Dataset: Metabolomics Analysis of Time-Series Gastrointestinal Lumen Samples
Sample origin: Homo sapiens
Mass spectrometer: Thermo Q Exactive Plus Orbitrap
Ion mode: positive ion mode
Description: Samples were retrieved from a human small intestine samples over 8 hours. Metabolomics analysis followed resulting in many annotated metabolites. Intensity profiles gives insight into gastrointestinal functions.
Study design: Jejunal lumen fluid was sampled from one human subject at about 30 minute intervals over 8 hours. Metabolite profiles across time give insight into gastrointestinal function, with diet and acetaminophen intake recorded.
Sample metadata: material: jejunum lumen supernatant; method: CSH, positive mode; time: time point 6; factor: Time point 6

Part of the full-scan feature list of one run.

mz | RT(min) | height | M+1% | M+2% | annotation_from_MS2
228.1968 | 3.05 | 1.7e6 | 12 | - | C13H26NO2+
408.3099 | 3.05 | 1.5e6 | 27 | - |
473.4330 | 3.05 | 6.7e5 | 33 | - |
244.1917 | 3.05 | 6.2e5 | - | - |
367.2831 | 3.07 | 3.6e7 | 22 | 3 |
345.3012 | 3.07 | 9.2e6 | 24 | 3 |
362.3278 | 3.07 | 5.0e6 | 23 | 3 |
711.5771 | 3.07 | 3.9e6 | 48 | 8 |
714.6082 | 3.07 | 3.4e6 | 46 | 10 |
327.2905 | 3.07 | 2.8e6 | 18 | - | C20H39O3+
719.5634 | 3.07 | 2.3e6 | 48 | 9 |
741.5454 | 3.07 | 2.1e6 | 45 | 13 |
742.6396 | 3.07 | 1.4e6 | 42 | 11 |
435.2708 | 3.07 | 1.4e6 | 24 | - |
713.6122 | 3.07 | 6.9e5 | - | - |
718.5666 | 3.07 | 6.0e5 | - | - |
383.2571 | 3.07 | 5.8e5 | 22 | - |
214.0325 | 3.08 | 6.0e5 | 14 | - |
226.9522 | 3.15 | 8.8e5 | - | - |
149.0239 | 3.18 | 1.2e6 | - | - | C8H5O3+
519.3729 | 3.19 | 6.8e5 | - | - |
381.3012 | 3.19 | 1.3e7 | 24 | 4 | C23H41O4+
141.0009 | 3.19 | 4.8e6 | - | - |
474.3149 | 3.19 | 1.3e6 | 28 | - |
500.4326 | 3.21 | 1.2e6 | 32 | - |
416.3386 | 3.22 | 1.4e8 | 25 | 4 | C23H46NO5+
421.2937 | 3.22 | 1.1e8 | 26 | 4 |
339.2906 | 3.22 | 1.7e7 | 23 | 3 | C21H39O3+
444.3698 | 3.22 | 8.2e6 | 28 | 5 |
819.5990 | 3.22 | 7.5e6 | 50 | 14 |
399.3119 | 3.22 | 5.4e6 | 26 | 5 | C23H43O5+
437.2678 | 3.22 | 3.9e6 | 32 | 6 |
489.2816 | 3.22 | 3.7e6 | 30 | 6 |
479.2529 | 3.22 | 1.3e6 | 26 | 38 |
845.5962 | 3.22 | 9.4e5 | 46 | - |
840.6404 | 3.22 | 6.6e5 | 60 | - |
1225.8910 | 3.22 | 6.0e5 | 94 | 35 |
149.0239 | 3.22 | 3.0e6 | - | - | C8H5O3+
486.4170 | 3.22 | 9.9e5 | 36 | - |
214.0339 | 3.24 | 6.6e5 | - | - |
149.0239 | 3.29 | 3.4e6 | - | - | C8H5O3+
402.3955 | 3.30 | 1.4e6 | 22 | - |
379.3197 | 3.30 | 7.8e5 | 27 | - |
131.1629 | 3.32 | 5.7e5 | - | - |
135.1020 | 3.36 | 6.8e5 | - | - |
149.0239 | 3.37 | 2.5e6 | - | - | C8H5O3+
139.1235 | 3.44 | 6.5e5 | - | - | C8H15N2+
214.0356 | 3.48 | 5.7e5 | - | - |
429.2416 | 3.50 | 2.6e6 | 27 | - |
135.1020 | 3.50 | 7.9e5 | - | - |
391.2855 | 3.50 | 1.3e8 | 27 | 4 |
436.3435 | 3.50 | 7.0e7 | 30 | 5 |
413.2675 | 3.50 | 3.2e7 | 26 | 4 |
149.0238 | 3.50 | 2.6e7 | 10 | - | C8H5O3+
478.3907 | 3.50 | 2.5e7 | 33 | 6 |
492.4064 | 3.50 | 1.8e7 | 33 | 6 |
803.5463 | 3.50 | 1.7e7 | 49 | 15 |
464.3750 | 3.50 | 4.6e6 | 32 | 5 |
435.3232 | 3.50 | 3.3e6 | - | - |
279.1601 | 3.50 | 2.5e6 | 23 | - |
422.3278 | 3.50 | 1.4e6 | 26 | - | C25H44NO4+
450.3592 | 3.50 | 1.0e6 | 24 | - |
167.0343 | 3.50 | 8.2e5 | - | - | C8H7O4+
798.5910 | 3.50 | 8.1e5 | 57 | - |
214.0323 | 3.51 | 6.3e5 | - | - |
121.0288 | 3.51 | 6.0e5 | - | - |
371.3169 | 3.53 | 1.7e6 | 29 | - | Di(2-ethylhexyl) adipate, C22H42O4 [M+H]+
416.3749 | 3.54 | 1.3e6 | 26 | - |
636.4626 | 3.56 | 2.5e6 | 38 | 8 | C33H67NO8P+
360.3272 | 3.56 | 1.7e6 | 26 | - | C24H42NO+
141.0009 | 3.58 | 5.0e6 | - | - |
214.1489 | 3.60 | 6.7e5 | 13 | - |
597.4148 | 3.69 | 7.4e5 | 44 | - |
504.3619 | 3.75 | 1.3e6 | 36 | 6 |
546.4091 | 3.75 | 1.1e6 | 40 | - |
476.3306 | 3.75 | 1.0e6 | 30 | - |
560.4248 | 3.75 | 9.9e5 | 32 | - |
214.0332 | 3.75 | 6.5e5 | - | - |
459.3038 | 3.75 | 6.0e5 | 45 | - |
338.3430 | 3.75 | 8.8e6 | 23 | 3 | C22H44NO+
360.3249 | 3.75 | 1.9e6 | 26 | - |
383.4009 | 3.75 | 1.2e6 | 22 | - |
135.1020 | 3.76 | 5.9e5 | - | - |
141.0009 | 3.77 | 4.8e6 | 7 | - |
214.1464 | 3.77 | 6.5e5 | - | - |
135.1020 | 3.79 | 6.2e5 | - | - |
429.2417 | 3.80 | 1.2e6 | 22 | - |
803.5468 | 3.80 | 6.5e5 | 64 | 14 |
585.4150 | 3.86 | 5.5e5 | 37 | - |
419.3171 | 3.91 | 7.4e5 | 32 | - |
441.2991 | 3.94 | 8.3e5 | - | - |
135.1020 | 3.97 | 5.7e5 | - | - |
135.1020 | 4.00 | 6.2e5 | - | - |
149.0239 | 4.01 | 1.3e6 | - | - | C8H5O3+
141.0009 | 4.01 | 4.6e6 | - | - |
955.5739 | 4.02 | 1.4e6 | 52 | 24 |
934.6444 | 4.02 | 9.8e5 | 56 | 18 |
214.0332 | 4.02 | 6.3e5 | - | - |
939.5994 | 4.03 | 1.6e6 | 74 | 24 |
214.1452 | 4.04 | 5.9e5 | - | - |
599.4306 | 4.07 | 2.8e6 | 34 | 8 |
397.3843 | 4.07 | 1.1e6 | 31 | 4 |
594.4750 | 4.07 | 8.5e5 | 41 | 10 |
1175.8726 | 4.07 | 7.1e5 | 91 | 29 |
667.4183 | 4.07 | 6.6e5 | 47 | 15 |
135.1020 | 4.07 | 6.4e5 | - | - |
388.3587 | 4.09 | 2.0e6 | 26 | 5 | C26H46NO+
131.1629 | 4.10 | 6.8e5 | - | - |
135.1021 | 4.11 | 6.6e5 | - | - |
141.0009 | 4.14 | 4.9e6 | 7 | - |
149.0239 | 4.17 | 1.2e6 | - | - | C8H5O3+
214.0309 | 4.24 | 6.1e5 | - | - |
429.2418 | 4.24 | 7.4e5 | 30 | - |
135.1020 | 4.27 | 6.7e5 | - | - |
479.3725 | 4.33 | 2.1e7 | 30 | 5 |
474.4171 | 4.33 | 9.9e6 | 32 | 5 | DG 24:0, C27H52O5 [M+NH4]+
935.7561 | 4.33 | 5.5e6 | 59 | 18 | C54H104NaO10+
502.4483 | 4.33 | 5.1e6 | 33 | 6 |
257.2121 | 4.33 | 3.3e6 | 14 | - | C15H29O3+
439.3796 | 4.33 | 2.7e6 | 29 | 5 | C27H51O4+
149.0239 | 4.33 | 1.5e6 | - | - | C8H5O3+
558.5114 | 4.33 | 1.5e6 | 39 | 9 |
547.3601 | 4.33 | 1.4e6 | 35 | 3 |
544.4956 | 4.33 | 1.2e6 | 35 | - |
495.3465 | 4.33 | 1.2e6 | 35 | - |
457.3902 | 4.33 | 7.3e5 | 33 | - |
135.1020 | 4.34 | 7.8e5 | 12 | - |
214.0747 | 4.34 | 5.5e5 | - | - |
214.0345 | 4.37 | 6.6e5 | - | - |
141.0009 | 4.46 | 4.9e6 | - | - |
447.3485 | 4.46 | 5.5e5 | 31 | - |
149.0239 | 4.47 | 1.2e6 | - | - | C8H5O3+
214.0335 | 4.47 | 6.6e5 | - | - |
736.5364 | 4.56 | 1.6e6 | 36 | 11 |
714.5541 | 4.56 | 8.9e5 | 38 | 12 |
413.2678 | 4.58 | 5.1e6 | - | - |
553.3921 | 4.59 | 8.3e5 | 34 | - |
531.4100 | 4.59 | 6.8e5 | 29 | - | C30H59O5S+
149.0239 | 4.62 | 1.3e6 | - | - | C8H5O3+
429.2418 | 4.69 | 7.2e5 | 27 | - |
214.1495 | 4.72 | 5.7e5 | - | - |
512.5056 | 4.74 | 5.5e5 | - | - | C32H66NO3+
214.0358 | 4.77 | 5.5e5 | - | - |
149.0239 | 4.79 | 1.2e6 | - | - | C8H5O3+
756.5569 | 4.81 | 8.1e5 | 46 | 11 |
703.5776 | 4.82 | 9.6e5 | 42 | 10 |
214.1475 | 4.87 | 6.2e5 | - | - |
131.1629 | 4.89 | 6.0e5 | - | - |
806.5729 | 4.91 | 1.9e6 | 52 | 18 | C46H81NO8P+
376.3969 | 4.91 | 1.6e6 | 29 | 6 |
706.5408 | 4.91 | 2.5e6 | 40 | 10 | C38H76NO8P [M+H]+
716.5699 | 4.91 | 1.8e6 | 45 | 11 | HexCer 34:1;O3, C40H77NO9 [M+H]+
149.0239 | 4.91 | 1.8e6 | - | - | C8H5O3+
738.5519 | 4.91 | 1.0e6 | 48 | 20 |
214.0318 | 4.92 | 6.4e5 | - | - |
369.3529 | 4.94 | 5.8e6 | 31 | 4 | C27H45+
288.9232 | 4.94 | 5.6e5 | - | - |
732.5567 | 4.96 | 1.4e6 | 45 | 10 |
214.1481 | 4.99 | 6.2e5 | - | - |
429.2418 | 5.03 | 5.7e5 | - | - |
782.5729 | 5.04 | 1.5e6 | 48 | 14 |
226.9523 | 5.05 | 1.4e6 | - | - |
214.1469 | 5.09 | 7.0e5 | - | - |
141.0009 | 5.13 | 5.2e6 | - | - |
780.5542 | 5.13 | 2.2e6 | 49 | - | C42H80NO8P [M+Na]+
740.0768 | 5.13 | 1.7e6 | 19 | - |
214.0355 | 5.13 | 6.5e5 | - | - |
717.5933 | 5.14 | 1.1e8 | 45 | 11 | SM 35:1;O2, C40H81N2O6P [M+H]+
758.5723 | 5.14 | 2.3e7 | 46 | 13 | C42H80NO8P [M+H]+
739.5751 | 5.14 | 2.3e7 | 44 | 10 | C40H81N2O6P [M+Na]+
1456.1610 | 5.14 | 2.4e6 | 85 | 41 |
179.3949 | 5.14 | 1.1e6 | 11 | - |
1097.8695 | 5.14 | 8.7e5 | 122 | - |
179.4000 | 5.14 | 6.9e5 | - | - |
1497.1406 | 5.14 | 5.7e5 | 94 | 44 |
760.0644 | 5.14 | 5.6e5 | 42 | - |
755.5498 | 5.15 | 6.7e5 | 50 | 20 |
807.5631 | 5.15 | 2.4e6 | 47 | 10 |
184.0742 | 5.15 | 5.5e5 | - | - |
214.0858 | 5.16 | 2.5e6 | - | - |
536.1675 | 5.17 | 2.4e6 | 48 | 30 |
214.0357 | 5.18 | 6.4e5 | - | - |
149.0239 | 5.26 | 1.3e6 | - | - | C8H5O3+
135.1021 | 5.26 | 5.9e5 | 11 | - |
784.5884 | 5.30 | 2.0e6 | 57 | 11 |
214.0322 | 5.33 | 6.1e5 | - | - |
149.0239 | 5.34 | 1.2e6 | - | - | C8H5O3+
131.1629 | 5.34 | 6.8e5 | - | - |
413.2678 | 5.36 | 5.7e6 | 27 | 4 |
214.1470 | 5.37 | 7.1e5 | 12 | - |
429.2418 | 5.38 | 7.5e5 | - | - |
226.9523 | 5.41 | 1.4e6 | 6 | - |
236.0732 | 5.41 | 1.1e6 | - | - |
430.9153 | 5.43 | 5.5e5 | - | - |
397.3844 | 5.45 | 1.6e6 | 35 | 6 |
362.9277 | 5.46 | 5.6e5 | - | - |
141.0009 | 5.51 | 5.1e6 | - | - |
280.2646 | 5.53 | 6.1e5 | 22 | - |
236.1684 | 5.53 | 5.7e5 | - | - |
579.5368 | 5.54 | 3.1e7 | 41 | 8 | C37H71O4+
768.5779 | 5.54 | 2.7e7 | 44 | 12 | PG 34:0, C40H79O10P [M+NH4]+
751.5512 | 5.54 | 7.2e6 | 44 | 11 |
773.5332 | 5.54 | 4.9e6 | 41 | 11 |
734.5722 | 5.54 | 4.4e6 | 46 | 11 |
796.6094 | 5.54 | 2.6e6 | 52 | 13 |
149.0239 | 5.54 | 2.1e6 | - | - | C8H5O3+
795.5153 | 5.54 | 1.5e6 | 37 | 11 |
540.5371 | 5.54 | 1.3e6 | 39 | 9 | C34H70NO3+
1502.0956 | 5.54 | 1.1e6 | 78 | 51 |
852.6727 | 5.54 | 9.3e5 | 46 | 17 |
838.6569 | 5.54 | 8.8e5 | 58 | 14 |
296.2596 | 5.54 | 7.3e5 | - | - |
520.4743 | 5.55 | 6.0e5 | 39 | - |
492.4421 | 5.56 | 1.6e6 | 35 | 6 | C31H58NO3+
214.0342 | 5.56 | 6.6e5 | - | - |
141.0009 | 5.58 | 4.9e6 | - | - |
1194.8233 | 5.58 | 1.4e6 | 85 | 37 |
1222.8520 | 5.58 | 1.0e6 | 81 | 28 |
762.5945 | 5.58 | 2.2e6 | 20 | 2 |
1199.7788 | 5.60 | 5.8e5 | 107 | 43 |
760.5881 | 5.61 | 1.9e7 | 46 | - | C42H82NO8P [M+H]+
782.5701 | 5.61 | 1.9e6 | 49 | 10 |
435.3233 | 5.61 | 5.5e5 | 30 | - |
139.1235 | 5.61 | 6.9e5 | - | - | C8H15N2+
135.1020 | 5.62 | 6.6e5 | - | - |
149.0239 | 5.63 | 1.4e6 | - | - | C8H5O3+
149.0239 | 5.70 | 1.4e6 | - | - | C8H5O3+
560.5035 | 5.70 | 9.2e5 | 36 | 12 |
538.5215 | 5.70 | 5.8e5 | 41 | - | Cer 34:1;O2, C34H67NO3 [M+H]+
786.6041 | 5.76 | 1.6e6 | 55 | 15 | C44H85NO8P+
141.0009 | 5.76 | 4.8e6 | - | - |
131.1629 | 5.77 | 6.4e5 | - | - |
214.1453 | 5.79 | 5.9e5 | - | - |
610.1866 | 5.81 | 1.0e6 | 51 | 42 |
362.9276 | 5.81 | 6.0e5 | - | - |
762.5615 | 5.86 | 9.4e5 | 56 | 18 |
692.4829 | 5.86 | 7.2e5 | 53 | 13 |
720.5145 | 5.86 | 7.0e5 | 45 | - |
214.1476 | 5.87 | 6.9e5 | - | - |
587.3402 | 5.88 | 2.2e6 | 45 | 14 |
776.5772 | 5.88 | 7.8e5 | - | - |
430.9153 | 5.88 | 6.0e5 | - | - |
288.9231 | 5.88 | 5.9e5 | - | - |
226.9523 | 5.89 | 1.6e6 | - | - |
149.0239 | 5.89 | 1.4e6 | - | - | C8H5O3+
537.3968 | 5.94 | 1.1e6 | 36 | 5 |
413.2677 | 5.96 | 6.2e6 | 25 | 4 |
149.0239 | 5.96 | 1.4e6 | - | - | C8H5O3+
429.2417 | 5.96 | 8.7e5 | - | - |
214.0360 | 5.97 | 5.9e5 | - | - |
574.5192 | 6.02 | 2.7e6 | 38 | 8 |
701.4123 | 6.02 | 1.3e6 | 57 | - |
1075.7183 | 6.02 | 6.9e5 | 65 | - |
685.4379 | 6.02 | 1.4e7 | 47 | 12 |
1237.9712 | 6.03 | 9.6e5 | 45 | - |
1348.8904 | 6.04 | 4.1e6 | - | - |
753.4253 | 6.04 | 8.5e5 | - | - |
707.4939 | 6.05 | 4.0e6 | - | - |
214.1458 | 6.05 | 6.8e5 | - | - |
663.4563 | 6.05 | 2.1e8 | 46 | 11 |
680.4825 | 6.05 | 1.1e8 | 47 | 11 | C42H67NO4P+
736.5452 | 6.05 | 9.8e6 | 51 | 14 |
552.5369 | 6.05 | 9.7e6 | 39 | 8 | Cer 35:1;O2, C35H69NO3 [M+H]+
778.5926 | 6.05 | 6.6e6 | 57 | 13 |
165.8609 | 6.05 | 2.2e6 | 10 | - |
327.0791 | 6.05 | 2.2e6 | 22 | - |
165.8654 | 6.05 | 1.5e6 | 12 | - |
722.5303 | 6.05 | 1.2e6 | 38 | - |
170.1174 | 6.05 | 1.1e6 | - | - |
166.1117 | 6.05 | 1.0e6 | - | - |
251.0477 | 6.05 | 7.9e5 | - | - |
170.1220 | 6.05 | 7.3e5 | - | - |
1427.0260 | 6.05 | 7.3e5 | 110 | 64 |
166.1162 | 6.05 | 6.9e5 | - | - |
152.0625 | 6.05 | 6.5e5 | - | - |
191.3914 | 6.05 | 6.3e5 | - | - |
750.5611 | 6.06 | 1.1e8 | 51 | 13 |
764.5767 | 6.06 | 1.1e8 | 54 | 14 |
708.5141 | 6.06 | 6.3e7 | 48 | 11 |
1342.9317 | 6.06 | 1.5e7 | 89 | 43 |
1370.9628 | 6.06 | 6.4e6 | 83 | 45 |
1347.8866 | 6.06 | 4.5e6 | - | - |
534.5262 | 6.06 | 3.8e6 | 41 | 4 | Cer 35:1;O2, C35H69NO3 [M+H-H2O]+
1349.8940 | 6.06 | 2.5e6 | 26 | - |
721.5097 | 6.06 | 2.0e6 | - | - |
1413.0102 | 6.06 | 1.8e6 | 102 | 52 |
694.4979 | 6.06 | 1.6e6 | 42 | - |
1236.9677 | 6.06 | 1.2e6 | - | - |
187.6367 | 6.06 | 1.2e6 | - | - |
191.1406 | 6.06 | 1.1e6 | - | - |
607.3934 | 6.06 | 1.0e6 | 40 | - |
1325.9033 | 6.06 | 9.0e5 | 124 | 48 |
706.4978 | 6.06 | 8.3e5 | - | - |
1214.9869 | 6.06 | 8.3e5 | 85 | - |
191.1461 | 6.06 | 7.5e5 | - | - |
187.6422 | 6.06 | 7.1e5 | - | - |
177.1251 | 6.06 | 6.8e5 | - | - |
141.0009 | 6.08 | 5.3e6 | - | - |
214.1000 | 6.08 | 1.0e6 | - | - |
135.1020 | 6.11 | 6.2e5 | - | - |
701.4121 | 6.12 | 1.2e6 | 51 | 17 |
214.0317 | 6.12 | 7.2e5 | - | - |
1075.7179 | 6.12 | 5.7e5 | 68 | 28 |
288.9232 | 6.13 | 6.1e5 | - | - |
135.1021 | 6.14 | 5.9e5 | 8 | - |
149.0239 | 6.16 | 1.4e6 | - | - | C8H5O3+
149.0239 | 6.23 | 1.4e6 | - | - | C8H5O3+
141.0010 | 6.28 | 5.2e6 | - | - |
214.0310 | 6.30 | 6.1e5 | - | - |
135.1021 | 6.30 | 5.6e5 | - | - |
214.0348 | 6.31 | 6.9e5 | - | - |
149.0239 | 6.32 | 1.4e6 | - | - | C8H5O3+
720.5566 | 6.35 | 6.7e6 | - | - | PE 34:0, C39H78NO8P [M+H]+
436.3437 | 6.38 | 4.9e6 | 29 | - |
721.5601 | 6.38 | 2.9e6 | 25 | 6 |
742.5387 | 6.38 | 1.2e6 | 38 | 12 |
764.5209 | 6.38 | 8.7e5 | 43 | - |
684.2059 | 6.38 | 8.0e5 | 53 | 42 |
131.1631 | 6.41 | 7.3e5 | - | - |
141.0009 | 6.43 | 4.9e6 | - | - |
214.0858 | 6.43 | 2.6e6 | - | - |
214.1482 | 6.45 | 7.0e5 | - | - |
131.1629 | 6.50 | 7.9e5 | - | - |
429.2418 | 6.52 | 9.5e5 | - | - |
135.1021 | 6.56 | 6.2e5 | - | - |
141.0010 | 6.60 | 5.1e6 | - | - |
565.5693 | 6.65 | 6.3e5 | 39 | - |
135.1021 | 6.65 | 5.9e5 | 8 | - |
214.1508 | 6.73 | 5.5e5 | - | - |
214.0323 | 6.74 | 6.8e5 | - | - |
214.1470 | 6.81 | 7.3e5 | - | - |
141.0009 | 6.87 | 5.0e6 | - | - |
149.0239 | 6.87 | 1.7e6 | - | - | C8H5O3+
214.1498 | 6.87 | 6.8e5 | - | - |
548.5059 | 6.91 | 4.3e7 | 40 | 8 | C35H66NO3+
576.5374 | 6.91 | 1.2e7 | 44 | 9 |
553.4612 | 6.91 | 5.9e6 | 38 | - |
475.4164 | 6.91 | 3.3e6 | 35 | 7 |
632.6003 | 6.91 | 1.9e6 | 45 | 12 |
419.3534 | 6.91 | 1.2e6 | 26 | - |
531.4792 | 6.91 | 9.2e5 | 39 | - |
604.5690 | 6.91 | 6.9e5 | 40 | 9 |
569.4353 | 6.91 | 3.7e6 | 38 | 10 |
149.0239 | 6.91 | 1.9e6 | 11 | - | C8H5O3+
618.5846 | 6.91 | 1.8e6 | 42 | 11 |
141.0010 | 6.93 | 5.3e6 | - | - |
214.1446 | 6.97 | 5.8e5 | - | - |
617.5902 | 7.01 | 7.7e5 | - | - |
214.0303 | 7.01 | 6.0e5 | - | - |
622.5456 | 7.02 | 2.7e6 | 38 | 10 |
149.0239 | 7.04 | 1.5e6 | - | - | C8H5O3+
139.1235 | 7.05 | 7.1e5 | 11 | - | C8H15N2+
565.5887 | 7.10 | 6.0e5 | 40 | - |
214.0341 | 7.15 | 6.5e5 | - | - |
149.0239 | 7.16 | 1.5e6 | - | - | C8H5O3+
463.4501 | 7.18 | 5.9e5 | 29 | - |
141.0010 | 7.19 | 5.4e6 | - | - |
214.1480 | 7.20 | 7.2e5 | - | - |
135.1021 | 7.26 | 6.6e5 | - | - |
149.0239 | 7.29 | 1.6e6 | - | - |
214.0356 | 7.30 | 6.5e5 | - | - |
214.0322 | 7.33 | 7.2e5 | - | - |
214.1479 | 7.39 | 6.9e5 | - | - |
214.0358 | 7.41 | 5.8e5 | - | - |
149.0239 | 7.48 | 1.6e6 | - | - | C8H5O3+
149.0239 | 7.54 | 1.6e6 | - | - | C8H5O3+
214.0858 | 7.59 | 2.4e6 | - | - |
214.1477 | 7.64 | 7.0e5 | - | - |
619.5301 | 7.64 | 5.6e5 | 42 | - |
139.1235 | 7.65 | 7.1e5 | - | - | C8H15N2+
214.0331 | 7.68 | 7.6e5 | - | - |
131.1633 | 7.69 | 8.8e5 | - | - |
647.4616 | 7.74 | 1.9e6 | 47 | 13 |
149.0239 | 7.77 | 1.7e6 | - | - | C8H5O3+
158.0276 | 7.81 | 1.5e7 | - | - |
214.0747 | 7.82 | 5.5e5 | - | - |
619.5085 | 7.84 | 2.2e6 | 41 | 9 |
369.3529 | 7.84 | 1.1e6 | 38 | 3 | C27H45+
149.0239 | 7.87 | 1.6e6 | - | - | C8H5O3+
214.0304 | 7.87 | 5.9e5 | - | - |
149.0239 | 7.93 | 1.8e6 | - | - | C8H5O3+
158.0276 | 7.96 | 1.6e7 | - | - |
214.0342 | 7.96 | 7.3e5 | - | - |
131.1629 | 7.99 | 9.3e5 | - | - |
214.1450 | 8.03 | 6.6e5 | - | - |
861.6618 | 8.04 | 1.0e6 | 59 | 18 |
149.0239 | 8.05 | 1.6e6 | - | - | C8H5O3+
149.0239 | 8.08 | 1.7e6 | - | - | C8H5O3+
214.0356 | 8.08 | 6.8e5 | - | - |
214.1473 | 8.15 | 7.4e5 | - | - |
149.0239 | 8.15 | 1.6e6 | - | - | C8H5O3+
139.1235 | 8.15 | 7.1e5 | - | - | C8H15N2+
214.1449 | 8.28 | 6.3e5 | - | - |
214.0321 | 8.30 | 7.4e5 | - | - |
149.0239 | 8.31 | 1.8e6 | - | - | C8H5O3+
214.0356 | 8.36 | 6.4e5 | - | - |
131.1634 | 8.38 | 8.5e5 | - | - |
149.0239 | 8.41 | 1.7e6 | - | - | C8H5O3+
131.1635 | 8.42 | 7.2e5 | - | - |
214.1453 | 8.43 | 5.6e5 | - | - |
